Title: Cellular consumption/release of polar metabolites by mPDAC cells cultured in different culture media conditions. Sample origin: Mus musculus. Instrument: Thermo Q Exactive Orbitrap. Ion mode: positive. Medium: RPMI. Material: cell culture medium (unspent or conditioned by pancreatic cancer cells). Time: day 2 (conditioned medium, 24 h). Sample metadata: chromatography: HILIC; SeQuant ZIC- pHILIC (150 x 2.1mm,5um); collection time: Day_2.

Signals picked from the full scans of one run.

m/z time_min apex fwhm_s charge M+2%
206.139 2.53 1.1e5 26 - -
133.086 2.53 1.0e5 8 - -
210.088 2.53 1.0e5 11 - -
149.119 2.55 2.4e5 12 - -
130.087 2.55 2.1e5 34 - -
158.082 2.55 1.3e5 28 - -
198.113 2.55 1.2e5 22 - -
155.071 2.55 1.0e5 18 - -
214.091 2.57 5.1e5 49 - -
204.124 2.57 3.2e5 18 - -
236.150 2.57 2.7e5 16 - -
169.134 2.57 2.1e5 29 - -
228.124 2.57 1.5e5 24 - -
185.092 2.57 1.2e5 44 - -
175.097 2.57 9.5e4 17 - -
192.124 2.59 2.6e5 13 - -
267.146 2.59 2.5e5 16 - -
188.128 2.59 1.9e5 19 - -
423.426 2.59 1.0e5 11 - -
159.542 2.59 8.8e4 18 - -
340.349 2.59 7.4e4 58 - -
189.124 2.59 7.1e4 25 - -
103.087 2.59 5.3e4 38 - -
190.128 2.61 3.7e5 17 - -
188.121 2.61 2.8e5 13 - -
264.145 2.61 2.8e5 24 - -
234.098 2.61 9.8e4 14 - -
247.167 2.61 8.1e4 18 - -
212.106 2.61 7.7e4 19 - -
144.048 2.61 7.1e4 11 - -
226.108 2.61 4.8e4 24 - -
114.092 2.63 4.2e5 14 - -
234.078 2.63 3.9e5 41 - -
127.087 2.63 1.9e5 41 - -
215.092 2.63 1.7e5 17 - -
280.155 2.63 5.7e4 5 - -
132.066 2.63 5.6e4 12 - -
981.278 2.63 5.3e4 6 - -
125.071 2.65 3.4e5 35 - -
335.358 2.65 1.8e5 30 - -
